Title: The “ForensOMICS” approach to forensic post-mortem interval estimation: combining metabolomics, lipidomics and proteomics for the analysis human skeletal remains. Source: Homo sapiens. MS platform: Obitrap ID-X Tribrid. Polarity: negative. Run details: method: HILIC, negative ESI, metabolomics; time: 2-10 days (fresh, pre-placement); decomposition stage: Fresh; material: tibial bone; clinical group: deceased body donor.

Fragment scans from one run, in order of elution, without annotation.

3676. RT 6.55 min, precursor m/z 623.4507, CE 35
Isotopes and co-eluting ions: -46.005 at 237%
136.085 ... 70
180.928 ... 83
181.214 ... 79
219.760 ... 68
379.171 ... 71
528.013 ... 72
540.363 ... 71
559.437 ... 100
602.883 ... 76

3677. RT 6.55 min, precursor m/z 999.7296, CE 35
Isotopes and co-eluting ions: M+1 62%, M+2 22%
171.102 ... 17
180.934 ... 7
228.736 ... 8
255.231 ... 100
295.226 ... 40
297.241 ... 20
311.222 ... 15
525.325 ... 10
531.506 ... 10
961.639 ... 11

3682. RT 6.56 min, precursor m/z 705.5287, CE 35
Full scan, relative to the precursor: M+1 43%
85.062 ... 46
113.024 ... 100
164.956 ... 46
170.151 ... 51
222.211 ... 50
281.248 ... 86
318.856 ... 47
373.933 ... 47
432.656 ... 56
507.087 ... 48

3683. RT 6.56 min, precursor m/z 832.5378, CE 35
129.975 ... 35
136.836 ... 24
169.122 ... 66
211.059 ... 34
281.247 ... 46
282.250 ... 42
376.293 ... 37
432.786 ... 37
567.381 ... 48
786.444 ... 100

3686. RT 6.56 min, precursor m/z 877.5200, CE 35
146.960 ... 73
174.955 ... 94
214.948 ... 17
255.231 ... 31
281.247 ... 63
558.277 ... 17
699.557 ... 75
741.605 ... 100
809.612 ... 72
831.648 ... 64

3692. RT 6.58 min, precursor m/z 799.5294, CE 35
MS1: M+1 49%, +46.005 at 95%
96.959 ... 100
328.941 ... 46
366.430 ... 47
369.195 ... 50
390.294 ... 46
464.189 ... 41
476.275 ... 42
536.460 ... 46
581.505 ... 46
729.819 ... 48

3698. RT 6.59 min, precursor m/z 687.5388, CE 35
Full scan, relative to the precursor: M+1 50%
162.146 ... 31
172.046 ... 29
243.826 ... 30
339.109 ... 33
509.325 ... 100
641.424 ... 64

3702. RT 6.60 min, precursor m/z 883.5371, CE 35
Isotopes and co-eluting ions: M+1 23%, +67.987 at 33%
112.985 ... 100
304.752 ... 52
403.067 ... 56
433.506 ... 58
530.105 ... 52
564.922 ... 58
687.549 ... 59
705.493 ... 64
837.636 ... 77
840.571 ... 53

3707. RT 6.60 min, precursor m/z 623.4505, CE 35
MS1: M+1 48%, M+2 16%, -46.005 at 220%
154.159 ... 86
166.128 ... 73
195.905 ... 81
233.894 ... 75
317.879 ... 81
339.768 ... 75
388.784 ... 81
554.335 ... 98
572.563 ... 100

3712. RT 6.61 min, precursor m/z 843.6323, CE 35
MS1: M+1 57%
161.096 ... 11
179.106 ... 43
197.117 ... 50
198.121 ... 26
241.107 ... 9
281.247 ... 100
282.250 ... 66
579.388 ... 23
580.391 ... 46
697.399 ... 8

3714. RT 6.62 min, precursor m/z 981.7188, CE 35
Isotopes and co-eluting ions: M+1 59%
209.116 ... 15
254.753 ... 16
255.232 ... 100
259.018 ... 13
295.226 ... 23
297.242 ... 27
331.007 ... 14
430.708 ... 15
444.092 ... 14
534.033 ... 18

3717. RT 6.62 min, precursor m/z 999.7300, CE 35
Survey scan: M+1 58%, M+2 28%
209.117 ... 17
255.232 ... 100
295.226 ... 22
297.242 ... 23
311.222 ... 16
479.363 ... 14
489.705 ... 14
510.088 ... 15
587.513 ... 13
665.909 ... 15

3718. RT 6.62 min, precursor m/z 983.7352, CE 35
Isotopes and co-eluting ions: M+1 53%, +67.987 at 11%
171.102 ... 13
255.231 ... 100
295.226 ... 50
297.241 ... 18
311.222 ... 19
329.230 ... 25
379.912 ... 14
560.435 ... 13
830.860 ... 16
839.635 ... 15

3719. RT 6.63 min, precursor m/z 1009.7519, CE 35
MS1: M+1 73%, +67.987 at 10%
166.139 ... 10
220.913 ... 10
281.247 ... 100
281.752 ... 9
295.226 ... 53
317.732 ... 10
329.232 ... 42
380.393 ... 13
460.363 ... 10
793.153 ... 14

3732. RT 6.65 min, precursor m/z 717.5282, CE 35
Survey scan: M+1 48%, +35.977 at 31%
99.009 ... 100
104.142 ... 44
117.920 ... 41
184.002 ... 47
184.963 ... 38
189.071 ... 41
240.831 ... 44
705.875 ... 53

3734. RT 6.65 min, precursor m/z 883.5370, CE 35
112.985 ... 59
160.066 ... 60
207.153 ... 76
273.015 ... 71
281.246 ... 100
411.830 ... 71
520.667 ... 81
529.240 ... 69
599.990 ... 95
602.847 ... 71

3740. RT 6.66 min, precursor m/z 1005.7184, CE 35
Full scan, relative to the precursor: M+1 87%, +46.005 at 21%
109.950 ... 11
135.903 ... 13
281.247 ... 100
295.225 ... 20

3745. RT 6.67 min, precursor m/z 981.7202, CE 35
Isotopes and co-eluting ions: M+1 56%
169.073 ... 15
255.232 ... 100
281.248 ... 19
295.225 ... 15
297.242 ... 49
309.205 ... 20
311.221 ... 20
623.770 ... 16
733.650 ... 16
773.062 ... 20

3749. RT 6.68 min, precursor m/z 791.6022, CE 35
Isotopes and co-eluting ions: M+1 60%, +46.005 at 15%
111.081 ... 8
253.216 ... 6
255.231 ... 16
281.247 ... 23
527.356 ... 6
553.372 ... 6
655.552 ... 6
745.399 ... 13
745.559 ... 6
791.601 ... 100

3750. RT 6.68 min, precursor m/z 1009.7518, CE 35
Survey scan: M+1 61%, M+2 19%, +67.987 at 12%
236.819 ... 9
250.999 ... 10
274.086 ... 10
281.247 ... 100
295.226 ... 26
297.241 ... 12
299.273 ... 8
329.232 ... 25
342.155 ... 9
558.296 ... 11

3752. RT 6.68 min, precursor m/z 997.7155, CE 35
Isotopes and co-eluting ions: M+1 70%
235.809 ... 15
255.232 ... 100
275.092 ... 13
281.247 ... 37
295.226 ... 38
297.241 ... 16
391.780 ... 14
441.231 ... 15
566.539 ... 14
608.525 ... 15

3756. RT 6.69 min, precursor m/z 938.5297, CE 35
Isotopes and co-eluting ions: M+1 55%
112.985 ... 100
128.153 ... 37
143.985 ... 43
161.919 ... 42
169.848 ... 49
367.350 ... 54
378.379 ... 47
508.829 ... 53
615.244 ... 51
668.626 ... 57

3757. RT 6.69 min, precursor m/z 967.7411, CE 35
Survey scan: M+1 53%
255.186 ... 45
255.231 ... 100
429.467 ... 50
434.686 ... 43

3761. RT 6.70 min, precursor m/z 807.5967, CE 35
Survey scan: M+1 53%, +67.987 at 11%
125.060 ... 6
143.070 ... 5
169.049 ... 11
187.060 ... 20
255.231 ... 10
281.246 ... 26
629.520 ... 13
761.418 ... 5
761.615 ... 11
807.595 ... 100

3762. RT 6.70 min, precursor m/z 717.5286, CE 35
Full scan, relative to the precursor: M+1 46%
99.009 ... 100
101.941 ... 56
102.863 ... 51
209.222 ... 54
221.033 ... 53
305.148 ... 55
435.900 ... 57
446.380 ... 58
459.278 ... 57
640.027 ... 60

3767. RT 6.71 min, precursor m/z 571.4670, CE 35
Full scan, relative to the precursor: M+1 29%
137.136 ... 28
236.066 ... 32
391.231 ... 54
391.373 ... 37
392.234 ... 46
393.231 ... 100
525.330 ... 88

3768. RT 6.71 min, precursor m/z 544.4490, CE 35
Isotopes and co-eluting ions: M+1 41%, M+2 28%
78.912 ... 6
108.914 ... 5
175.815 ... 7
184.042 ... 10
257.310 ... 7
391.232 ... 12
403.666 ... 6
462.287 ... 7
480.296 ... 58
498.306 ... 100

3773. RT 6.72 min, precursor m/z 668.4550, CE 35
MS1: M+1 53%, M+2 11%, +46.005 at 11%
100.933 ... 94
115.920 ... 56
158.975 ... 100
279.859 ... 7
335.954 ... 7
363.166 ... 8
389.653 ... 6
484.493 ... 8
519.288 ... 7
608.001 ... 7

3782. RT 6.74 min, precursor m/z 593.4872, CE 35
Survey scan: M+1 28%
84.008 ... 100
221.872 ... 22
232.111 ... 22
277.143 ... 47
360.931 ... 25
443.855 ... 27
458.069 ... 27
531.767 ... 28

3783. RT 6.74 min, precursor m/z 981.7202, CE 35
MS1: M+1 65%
155.107 ... 15
181.195 ... 13
255.232 ... 100
281.247 ... 19
295.226 ... 24
297.242 ... 17
306.293 ... 12
549.555 ... 12
644.795 ... 14
750.350 ... 12

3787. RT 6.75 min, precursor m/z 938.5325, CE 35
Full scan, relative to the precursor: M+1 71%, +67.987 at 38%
107.121 ... 19
110.073 ... 17
112.985 ... 100
230.749 ... 38
343.939 ... 29
454.230 ... 30
454.297 ... 31
498.082 ... 31
662.994 ... 33
709.502 ... 33

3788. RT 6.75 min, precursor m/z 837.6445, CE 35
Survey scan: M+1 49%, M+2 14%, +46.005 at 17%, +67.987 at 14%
199.133 ... 32
225.112 ... 26
255.232 ... 100
256.235 ... 47
263.074 ... 20
281.247 ... 49
282.250 ... 44
485.662 ... 21
602.346 ... 20
792.606 ... 32

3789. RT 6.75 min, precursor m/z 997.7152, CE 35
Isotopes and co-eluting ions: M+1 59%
153.091 ... 9
218.102 ... 9
245.875 ... 9
255.231 ... 100
295.226 ... 27
297.242 ... 23
355.388 ... 9
528.349 ... 10
831.834 ... 9
915.684 ... 10

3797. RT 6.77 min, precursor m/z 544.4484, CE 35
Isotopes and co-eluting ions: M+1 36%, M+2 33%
184.043 ... 8
211.063 ... 6
263.262 ... 5
375.239 ... 7
401.274 ... 6
405.856 ... 5
480.296 ... 68
497.017 ... 5
498.306 ... 100
544.449 ... 25

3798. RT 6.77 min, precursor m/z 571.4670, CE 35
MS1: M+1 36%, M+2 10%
154.070 ... 27
164.977 ... 29
288.309 ... 29
391.231 ... 54
393.232 ... 100
394.955 ... 32
525.332 ... 59
537.422 ... 29

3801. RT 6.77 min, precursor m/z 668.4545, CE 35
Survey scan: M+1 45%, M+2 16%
83.050 ... 3
100.933 ... 95
115.920 ... 52
135.935 ... 2
158.975 ... 100
350.970 ... 3
380.440 ... 2
408.489 ... 2
587.719 ... 3
606.152 ... 3

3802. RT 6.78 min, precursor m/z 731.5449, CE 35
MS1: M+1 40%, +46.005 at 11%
113.025 ... 36
462.288 ... 41
463.290 ... 58
469.317 ... 9
552.339 ... 23
553.340 ... 76
555.317 ... 12
595.389 ... 59
685.439 ... 100
731.548 ... 24

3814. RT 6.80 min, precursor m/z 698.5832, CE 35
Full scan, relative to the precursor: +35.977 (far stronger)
200.239 ... 93
278.777 ... 83
551.135 ... 95
665.687 ... 100

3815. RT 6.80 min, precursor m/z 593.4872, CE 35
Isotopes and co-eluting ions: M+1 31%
84.009 ... 100
192.134 ... 36
276.781 ... 31
508.473 ... 57
557.558 ... 32

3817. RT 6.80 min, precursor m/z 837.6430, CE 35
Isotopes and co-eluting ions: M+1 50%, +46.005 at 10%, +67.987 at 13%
199.133 ... 34
201.111 ... 18
225.112 ... 28
250.959 ... 18
255.231 ... 97
256.234 ... 34
281.247 ... 100
573.402 ... 17
653.554 ... 18
792.604 ... 29

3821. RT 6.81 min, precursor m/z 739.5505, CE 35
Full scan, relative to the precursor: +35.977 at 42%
83.050 ... 2
105.115 ... 3
113.867 ... 3
168.042 ... 16
221.153 ... 6
289.762 ... 4
495.568 ... 5
611.858 ... 5
689.558 ... 100
693.532 ... 5

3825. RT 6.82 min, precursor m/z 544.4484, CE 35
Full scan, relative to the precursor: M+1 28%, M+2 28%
98.922 ... 7
99.984 ... 7
107.880 ... 7
184.042 ... 8
281.084 ... 7
375.238 ... 8
391.233 ... 8
480.296 ... 67
498.306 ... 100
544.450 ... 10

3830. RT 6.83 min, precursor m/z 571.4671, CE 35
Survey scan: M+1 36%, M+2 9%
139.950 ... 47
143.117 ... 50
258.159 ... 52
272.085 ... 54
336.298 ... 52
393.229 ... 100
420.093 ... 52
525.330 ... 91
537.548 ... 51
543.762 ... 54

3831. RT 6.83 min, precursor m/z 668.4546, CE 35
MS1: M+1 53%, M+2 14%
100.933 ... 74
115.920 ... 36
158.975 ... 100
186.071 ... 8
200.764 ... 8
280.339 ... 10
281.296 ... 8
364.348 ... 9
506.750 ... 10
631.802 ... 8

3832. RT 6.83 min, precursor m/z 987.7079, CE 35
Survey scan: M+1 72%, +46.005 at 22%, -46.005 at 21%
214.261 ... 46
281.247 ... 100
322.067 ... 42
381.379 ... 51
416.004 ... 54
432.462 ... 46
529.690 ... 45
560.868 ... 50
626.958 ... 49
708.051 ... 63

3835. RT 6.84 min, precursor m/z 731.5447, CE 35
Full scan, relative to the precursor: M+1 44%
113.025 ... 100
281.249 ... 12
462.287 ... 13
463.290 ... 28
467.302 ... 14
469.318 ... 19
553.340 ... 28
595.387 ... 26
685.438 ... 53
731.549 ... 42

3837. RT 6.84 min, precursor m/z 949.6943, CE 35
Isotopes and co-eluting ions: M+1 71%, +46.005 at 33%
125.096 ... 20
129.055 ... 22
181.122 ... 25
255.232 ... 48
281.247 ... 36
555.388 ... 19
581.403 ... 17
763.608 ... 25
819.632 ... 100
949.683 ... 81

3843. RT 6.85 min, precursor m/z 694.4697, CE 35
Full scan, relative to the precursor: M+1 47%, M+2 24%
83.050 ... 6
100.933 ... 100
115.920 ... 39
158.974 ... 98
527.715 ... 5
555.685 ... 5

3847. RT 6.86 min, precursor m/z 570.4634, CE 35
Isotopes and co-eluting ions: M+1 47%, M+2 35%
127.916 ... 29
195.111 ... 32
198.882 ... 33
220.022 ... 35
224.895 ... 37
305.050 ... 34
341.881 ... 32
382.390 ... 34
480.296 ... 60
526.335 ... 100

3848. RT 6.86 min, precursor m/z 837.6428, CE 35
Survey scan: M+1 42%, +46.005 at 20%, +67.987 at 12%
255.231 ... 100
256.234 ... 41
281.248 ... 59
282.250 ... 53
381.261 ... 35
388.780 ... 34
466.566 ... 42
479.450 ... 40
527.154 ... 36
792.604 ... 72

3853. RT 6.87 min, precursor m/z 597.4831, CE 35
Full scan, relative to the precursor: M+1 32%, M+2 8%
95.869 ... 75
143.811 ... 75
150.162 ... 79
156.969 ... 81
165.057 ... 76
227.025 ... 100
291.711 ... 79
513.188 ... 92
552.499 ... 96

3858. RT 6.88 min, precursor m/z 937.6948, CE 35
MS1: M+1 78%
94.000 ... 40
96.085 ... 43
97.095 ... 43
98.016 ... 56
111.062 ... 51
115.884 ... 75
227.022 ... 88
784.703 ... 100
804.448 ... 96

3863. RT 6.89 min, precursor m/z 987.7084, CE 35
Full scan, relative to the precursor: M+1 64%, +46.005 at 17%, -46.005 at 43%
106.847 ... 33
281.248 ... 100
362.145 ... 56
987.711 ... 97

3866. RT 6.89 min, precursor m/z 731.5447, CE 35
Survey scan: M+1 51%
113.025 ... 90
281.249 ... 16
462.288 ... 35
463.290 ... 56
469.319 ... 21
553.341 ... 62
594.384 ... 12
595.387 ... 49
685.438 ... 100
731.550 ... 40

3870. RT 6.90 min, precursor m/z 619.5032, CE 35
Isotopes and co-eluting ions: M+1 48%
84.009 ... 100
280.263 ... 31
482.299 ... 29
534.487 ... 43
535.336 ... 29
566.252 ... 25

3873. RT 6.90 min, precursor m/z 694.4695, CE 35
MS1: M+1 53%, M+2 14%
83.050 ... 7
100.933 ... 91
115.920 ... 37
116.928 ... 4
123.971 ... 3
134.847 ... 3
158.975 ... 100
184.009 ... 3
231.013 ... 4
436.961 ... 3

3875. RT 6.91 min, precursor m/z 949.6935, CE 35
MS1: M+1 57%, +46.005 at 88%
125.097 ... 28
255.231 ... 57
281.247 ... 37
422.785 ... 27
575.698 ... 38
763.605 ... 30
819.631 ... 85
828.750 ... 27
864.931 ... 27
949.686 ... 100

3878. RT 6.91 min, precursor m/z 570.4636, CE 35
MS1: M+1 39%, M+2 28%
110.136 ... 16
153.943 ... 13
378.104 ... 14
391.233 ... 58
392.235 ... 100
429.112 ... 13
476.309 ... 14
480.296 ... 20
524.331 ... 65
570.464 ... 22

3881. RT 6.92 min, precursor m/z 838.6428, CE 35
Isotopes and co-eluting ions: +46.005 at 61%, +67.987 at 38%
147.885 ... 9
172.914 ... 11
254.159 ... 10
255.232 ... 16
281.247 ... 16
297.696 ... 13
583.815 ... 12
709.157 ... 11
792.607 ... 40
838.643 ... 100

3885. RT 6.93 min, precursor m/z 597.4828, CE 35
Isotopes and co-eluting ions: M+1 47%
89.054 ... 47
89.920 ... 43
95.913 ... 38
146.808 ... 41
162.088 ... 41
182.025 ... 44
310.274 ... 100

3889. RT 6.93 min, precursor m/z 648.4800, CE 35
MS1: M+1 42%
88.893 ... 11
112.985 ... 100
113.942 ... 12
155.822 ... 11
162.148 ... 12
162.943 ... 13
390.089 ... 12
480.296 ... 22
590.156 ... 12

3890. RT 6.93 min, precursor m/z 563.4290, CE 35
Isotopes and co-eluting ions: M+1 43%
104.862 ... 16
139.076 ... 42
167.071 ... 24
378.712 ... 16
437.364 ... 25
563.429 ... 100

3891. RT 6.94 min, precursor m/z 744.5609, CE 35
143.960 ... 42
176.809 ... 51
177.982 ... 39
257.992 ... 39
258.937 ... 42
268.237 ... 50
392.969 ... 51
513.988 ... 49
698.379 ... 81
698.551 ... 100

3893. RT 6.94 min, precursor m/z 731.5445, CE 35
113.025 ... 32
158.975 ... 12
462.289 ... 33
463.290 ... 74
552.339 ... 21
553.341 ... 73
594.385 ... 9
595.388 ... 61
685.438 ... 100
731.551 ... 22

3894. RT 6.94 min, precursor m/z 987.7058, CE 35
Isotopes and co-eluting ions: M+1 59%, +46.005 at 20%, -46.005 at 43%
98.083 ... 29
99.032 ... 26
114.891 ... 35
141.925 ... 41
155.130 ... 42
171.168 ... 47
281.247 ... 52
442.221 ... 55
748.620 ... 52
987.704 ... 100

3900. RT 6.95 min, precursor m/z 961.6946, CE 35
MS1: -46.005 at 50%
181.805 ... 57
215.081 ... 60
255.232 ... 64
281.247 ... 100
411.204 ... 66
460.526 ... 52
526.332 ... 66
560.612 ... 54
629.615 ... 56
674.879 ... 53

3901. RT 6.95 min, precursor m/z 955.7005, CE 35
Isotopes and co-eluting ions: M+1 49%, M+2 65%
171.102 ... 37
250.976 ... 47
255.232 ... 54
281.247 ... 80
391.661 ... 43
559.309 ... 62
777.554 ... 74
860.237 ... 47
887.616 ... 53
909.647 ... 100

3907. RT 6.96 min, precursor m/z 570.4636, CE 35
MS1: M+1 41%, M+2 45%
177.135 ... 10
191.874 ... 10
196.025 ... 9
241.938 ... 9
370.858 ... 11
391.233 ... 36
392.235 ... 100
480.295 ... 17
481.554 ... 10
524.331 ... 70

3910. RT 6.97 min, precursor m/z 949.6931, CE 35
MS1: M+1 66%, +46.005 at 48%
125.096 ... 19
129.055 ... 57
255.231 ... 54
281.247 ... 58
403.230 ... 19
763.607 ... 47
819.632 ... 35
832.058 ... 19
889.251 ... 19
949.690 ... 100

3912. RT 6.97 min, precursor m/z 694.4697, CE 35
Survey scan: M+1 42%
87.934 ... 15
95.977 ... 18
100.933 ... 80
115.920 ... 43
158.974 ... 100
159.035 ... 17
326.359 ... 15
332.660 ... 18
420.022 ... 18
685.695 ... 20

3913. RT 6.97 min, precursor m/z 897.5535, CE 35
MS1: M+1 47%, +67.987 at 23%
112.985 ... 100
175.076 ... 23
180.043 ... 22
180.973 ... 36
276.326 ... 24
408.818 ... 31
629.324 ... 32
652.967 ... 29
701.559 ... 34
779.049 ... 29

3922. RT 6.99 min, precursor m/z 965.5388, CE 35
112.985 ... 77
116.133 ... 30
142.883 ... 37
227.259 ... 43
255.232 ... 100
259.174 ... 56
260.114 ... 51
281.246 ... 64
361.669 ... 54

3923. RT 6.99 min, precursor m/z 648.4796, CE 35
107.014 ... 48
107.863 ... 45
112.985 ... 100
189.132 ... 47
250.242 ... 41
287.844 ... 42
480.295 ... 63
612.392 ... 62
627.763 ... 45
635.521 ... 45

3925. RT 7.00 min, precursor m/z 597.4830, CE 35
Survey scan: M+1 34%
77.065 ... 50
117.841 ... 44
155.954 ... 52
163.189 ... 49
273.865 ... 48
310.274 ... 100
412.056 ... 50
426.224 ... 55
552.497 ... 76

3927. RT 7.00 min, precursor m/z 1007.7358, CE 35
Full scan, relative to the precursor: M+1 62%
279.065 ... 15
281.247 ... 100
283.263 ... 18
295.226 ... 19
297.242 ... 30
437.689 ... 15
516.286 ... 18
538.717 ... 19
559.845 ... 17
662.488 ... 19

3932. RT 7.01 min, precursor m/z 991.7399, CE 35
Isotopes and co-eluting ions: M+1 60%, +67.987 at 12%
182.859 ... 18
231.289 ... 18
255.232 ... 33
281.247 ... 100
457.540 ... 21
513.126 ... 18
620.503 ... 21
714.377 ... 25
819.593 ... 20
950.787 ... 18

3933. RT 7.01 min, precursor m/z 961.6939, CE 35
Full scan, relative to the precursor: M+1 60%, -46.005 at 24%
136.099 ... 76
160.071 ... 80
243.237 ... 82
281.248 ... 94
399.140 ... 94
422.022 ... 99
434.305 ... 100
445.011 ... 92

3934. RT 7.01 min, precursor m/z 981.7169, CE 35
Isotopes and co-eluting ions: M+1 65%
185.971 ... 15
253.215 ... 16
255.231 ... 100
281.247 ... 17
295.226 ... 30
297.242 ... 29
382.960 ... 16
433.419 ... 15
517.218 ... 16
528.560 ... 16

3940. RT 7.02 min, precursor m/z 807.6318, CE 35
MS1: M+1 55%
169.122 ... 100
170.126 ... 23
255.231 ... 40
256.235 ... 17
281.247 ... 35
282.250 ... 23
544.391 ... 26
569.404 ... 12
570.407 ... 20
630.523 ... 13

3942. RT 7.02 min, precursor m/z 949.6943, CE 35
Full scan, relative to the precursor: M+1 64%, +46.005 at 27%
125.096 ... 30
129.055 ... 36
243.123 ... 21
255.231 ... 61
281.247 ... 59
499.363 ... 21
555.387 ... 21
763.606 ... 60
819.632 ... 100
949.686 ... 71

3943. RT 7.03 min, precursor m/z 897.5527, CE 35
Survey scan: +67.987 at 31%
94.875 ... 26
94.880 ... 20
112.963 ... 35
112.985 ... 100
243.981 ... 40
385.675 ... 53
648.223 ... 49
701.560 ... 63

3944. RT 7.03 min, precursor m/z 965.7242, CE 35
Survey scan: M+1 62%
112.985 ... 37
255.232 ... 100
281.247 ... 52
297.242 ... 36
463.013 ... 32
468.663 ... 27
497.506 ... 34
637.764 ... 28
835.630 ... 41
944.516 ... 32

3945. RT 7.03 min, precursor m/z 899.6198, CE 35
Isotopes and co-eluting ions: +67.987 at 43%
110.893 ... 66
119.903 ... 73
120.105 ... 71
193.001 ... 91
228.738 ... 100

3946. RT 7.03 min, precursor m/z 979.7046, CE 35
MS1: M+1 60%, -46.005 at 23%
150.930 ... 12
150.937 ... 16
153.161 ... 14
162.064 ... 15
239.025 ... 17
255.232 ... 100
281.247 ... 33
318.324 ... 18
497.509 ... 17
915.688 ... 23

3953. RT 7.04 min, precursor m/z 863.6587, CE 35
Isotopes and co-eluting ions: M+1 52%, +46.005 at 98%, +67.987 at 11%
207.102 ... 5
260.195 ... 5
264.020 ... 5
281.247 ... 64
282.251 ... 7
372.221 ... 5
410.062 ... 6
598.912 ... 6
817.623 ... 7
863.657 ... 100

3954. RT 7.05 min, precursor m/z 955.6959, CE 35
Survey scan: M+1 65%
202.775 ... 36
207.099 ... 39
255.232 ... 71
401.332 ... 35
707.427 ... 35
777.540 ... 54
819.629 ... 100
880.489 ... 44
887.615 ... 58
909.649 ... 77

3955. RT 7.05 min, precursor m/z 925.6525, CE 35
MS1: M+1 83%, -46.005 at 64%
111.956 ... 54
129.893 ... 63
241.943 ... 68
249.142 ... 72
255.231 ... 91
298.009 ... 77
307.072 ... 78
474.883 ... 99
715.212 ... 99
748.300 ... 100

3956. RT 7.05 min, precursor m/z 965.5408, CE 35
102.884 ... 31
109.108 ... 36
133.976 ... 38
141.030 ... 36
185.181 ... 41
229.136 ... 39
255.231 ... 100
390.887 ... 48
415.157 ... 44
476.963 ... 45

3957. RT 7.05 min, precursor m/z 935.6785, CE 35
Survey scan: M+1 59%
147.055 ... 42
173.897 ... 37
201.185 ... 37
281.246 ... 100
362.102 ... 48
453.312 ... 57
464.845 ... 50
539.648 ... 44
757.287 ... 51
838.634 ... 50

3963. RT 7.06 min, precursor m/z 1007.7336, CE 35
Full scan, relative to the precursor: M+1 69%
135.894 ... 18
255.231 ... 22
281.247 ... 100
295.227 ... 25
297.241 ... 31
430.868 ... 23
593.648 ... 23
652.218 ... 29
761.595 ... 25
791.165 ... 23

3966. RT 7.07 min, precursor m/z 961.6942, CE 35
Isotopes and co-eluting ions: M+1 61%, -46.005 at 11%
216.947 ... 50
224.771 ... 47
255.231 ... 88
324.210 ... 52
439.512 ... 61
494.716 ... 61
720.665 ... 60
811.426 ... 57
887.187 ... 53
915.685 ... 100

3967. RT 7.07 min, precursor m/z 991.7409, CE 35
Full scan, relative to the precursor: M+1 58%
165.888 ... 17
166.020 ... 17
228.787 ... 18
281.247 ... 100
295.226 ... 21
365.991 ... 21
525.374 ... 23
663.884 ... 21
811.887 ... 18
967.208 ... 21

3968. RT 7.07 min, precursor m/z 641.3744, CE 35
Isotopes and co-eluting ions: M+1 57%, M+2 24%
102.853 ... 17
202.872 ... 17
274.147 ... 18
349.869 ... 19
462.205 ... 22
465.271 ... 89
484.438 ... 18
507.319 ... 72
527.585 ... 20
597.369 ... 100

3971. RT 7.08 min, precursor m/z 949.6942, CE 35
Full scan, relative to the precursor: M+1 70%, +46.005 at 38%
125.096 ... 22
129.055 ... 23
225.112 ... 22
243.122 ... 25
255.231 ... 54
281.247 ... 47
555.387 ... 23
763.607 ... 55
819.632 ... 100
949.687 ... 50

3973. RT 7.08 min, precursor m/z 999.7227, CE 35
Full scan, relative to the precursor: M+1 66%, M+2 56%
222.938 ... 23
255.232 ... 100
256.236 ... 27
281.247 ... 42
295.226 ... 33
297.242 ... 40
503.539 ... 25
756.333 ... 27
863.663 ... 48
999.714 ... 39

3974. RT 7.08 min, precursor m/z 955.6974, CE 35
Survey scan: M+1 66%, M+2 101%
160.195 ... 50
279.232 ... 56
281.247 ... 100
324.067 ... 49
338.873 ... 41
358.225 ... 44
489.365 ... 45
528.033 ... 40
759.552 ... 46
820.427 ... 43

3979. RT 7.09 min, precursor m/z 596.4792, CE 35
185.149 ... 100
321.802 ... 90
444.787 ... 91
460.714 ... 80
538.091 ... 82

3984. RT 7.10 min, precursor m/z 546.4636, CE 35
145.076 ... 30
159.102 ... 25
447.482 ... 34
482.294 ... 56
500.306 ... 100
512.122 ... 26
542.630 ... 36
544.244 ... 28

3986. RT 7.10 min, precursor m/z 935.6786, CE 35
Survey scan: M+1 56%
100.949 ... 34
181.899 ... 56
199.151 ... 68
279.689 ... 68
281.247 ... 100
346.189 ... 74
720.995 ... 88

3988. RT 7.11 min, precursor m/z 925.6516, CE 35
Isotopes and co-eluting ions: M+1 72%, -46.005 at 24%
130.931 ... 77
172.970 ... 98
250.059 ... 86
398.056 ... 95
447.666 ... 92
571.603 ... 93
574.292 ... 90
590.946 ... 100
716.699 ... 99
817.265 ... 96

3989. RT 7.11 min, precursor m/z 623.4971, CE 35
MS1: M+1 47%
93.856 ... 89
96.977 ... 100
133.893 ... 99
182.786 ... 86
242.233 ... 93
306.011 ... 91

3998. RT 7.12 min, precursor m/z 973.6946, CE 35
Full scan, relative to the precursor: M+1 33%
127.040 ... 57
176.824 ... 27
255.231 ... 42
279.232 ... 27
281.247 ... 100
542.622 ... 28
795.560 ... 35
843.633 ... 51
954.352 ... 30
973.698 ... 95

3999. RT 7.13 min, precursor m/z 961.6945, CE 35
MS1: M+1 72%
236.260 ... 28
237.190 ... 32
251.844 ... 29
253.217 ... 52
281.247 ... 100
287.792 ... 30
293.211 ... 47
557.059 ... 37
673.543 ... 32
940.046 ... 31

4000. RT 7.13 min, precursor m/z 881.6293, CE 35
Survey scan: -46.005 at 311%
108.849 ... 38
109.014 ... 35
114.848 ... 41
134.044 ... 42
423.098 ... 81
501.404 ... 71
547.391 ... 62
705.499 ... 100
706.849 ... 64
764.814 ... 62

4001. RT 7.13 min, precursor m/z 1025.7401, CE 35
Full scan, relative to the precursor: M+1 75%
108.008 ... 18
120.863 ... 18
218.877 ... 25
281.247 ... 100
283.263 ... 62
295.226 ... 41
345.144 ... 24
368.818 ... 28
662.054 ... 34

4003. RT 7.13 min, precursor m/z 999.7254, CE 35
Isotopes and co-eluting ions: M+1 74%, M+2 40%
141.092 ... 10
169.122 ... 21
255.232 ... 100
279.232 ... 11
281.248 ... 16
295.226 ... 25
297.242 ... 21
307.190 ... 10
931.179 ... 8
999.712 ... 41

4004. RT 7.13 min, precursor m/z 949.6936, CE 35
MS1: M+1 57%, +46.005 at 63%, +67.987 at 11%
125.096 ... 25
129.055 ... 25
181.123 ... 22
225.112 ... 18
255.231 ... 72
281.247 ... 65
327.074 ... 19
763.606 ... 51
819.631 ... 100
949.686 ... 80

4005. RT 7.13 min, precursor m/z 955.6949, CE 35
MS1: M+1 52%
112.985 ... 18
181.122 ... 18
255.231 ... 36
281.247 ... 24
602.931 ... 14
657.259 ... 14
819.630 ... 41
887.618 ... 100
909.647 ... 33
955.703 ... 20

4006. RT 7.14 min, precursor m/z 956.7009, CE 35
141.092 ... 19
255.232 ... 44
279.232 ... 24
281.247 ... 84
640.034 ... 21
647.839 ... 20
678.615 ... 20
873.599 ... 26
889.621 ... 31
913.709 ... 100

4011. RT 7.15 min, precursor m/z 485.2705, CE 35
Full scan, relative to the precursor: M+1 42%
99.925 ... 13
100.933 ... 52
115.920 ... 29
116.928 ... 100
153.022 ... 18
240.795 ... 11
255.929 ... 10
277.171 ... 10
353.421 ... 11
485.272 ... 82

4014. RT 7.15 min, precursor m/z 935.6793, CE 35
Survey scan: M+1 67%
109.913 ... 40
133.086 ... 49
133.120 ... 46
162.177 ... 55
194.853 ... 60
227.201 ... 100
250.976 ... 69
281.248 ... 89
726.964 ... 80
812.587 ... 78

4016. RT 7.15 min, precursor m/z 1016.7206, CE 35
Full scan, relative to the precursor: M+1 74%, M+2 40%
118.983 ... 61
237.868 ... 81
257.895 ... 93
281.248 ... 95
284.873 ... 77
847.284 ... 100

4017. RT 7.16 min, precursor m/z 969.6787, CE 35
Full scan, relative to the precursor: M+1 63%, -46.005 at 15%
255.231 ... 100
281.248 ... 58
345.234 ... 46
413.486 ... 45
511.680 ... 49
526.479 ... 47
599.895 ... 47
629.213 ... 58
833.631 ... 54
942.390 ... 50

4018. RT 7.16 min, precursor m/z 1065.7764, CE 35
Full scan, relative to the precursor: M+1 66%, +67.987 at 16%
188.030 ... 45
229.800 ... 46
256.899 ... 43
281.247 ... 100
403.422 ... 43
431.800 ... 47
433.680 ... 48
542.515 ... 52
933.165 ... 53
1063.840 ... 54

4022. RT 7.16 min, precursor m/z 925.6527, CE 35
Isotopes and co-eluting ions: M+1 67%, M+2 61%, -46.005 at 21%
141.818 ... 72
159.812 ... 57
189.906 ... 62
268.106 ... 82
332.658 ... 80
336.239 ... 79
469.257 ... 82
673.248 ... 85
691.396 ... 100
705.500 ... 88

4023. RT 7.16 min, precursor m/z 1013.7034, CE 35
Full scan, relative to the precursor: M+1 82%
123.953 ... 29
151.196 ... 44
210.198 ... 49
239.931 ... 35
562.143 ... 39
579.314 ... 42
610.071 ... 43
762.987 ... 51
977.986 ... 47
1013.718 ... 100

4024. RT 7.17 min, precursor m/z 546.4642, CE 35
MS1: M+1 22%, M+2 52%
106.101 ... 23
293.809 ... 22
405.326 ... 22
482.297 ... 94
500.309 ... 100
546.463 ... 22

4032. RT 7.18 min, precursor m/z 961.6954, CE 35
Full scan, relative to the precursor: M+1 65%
232.760 ... 17
251.736 ... 15
253.216 ... 100
255.232 ... 29
281.247 ... 51
293.211 ... 66
295.227 ... 30
449.696 ... 19
587.344 ... 21
825.394 ... 18
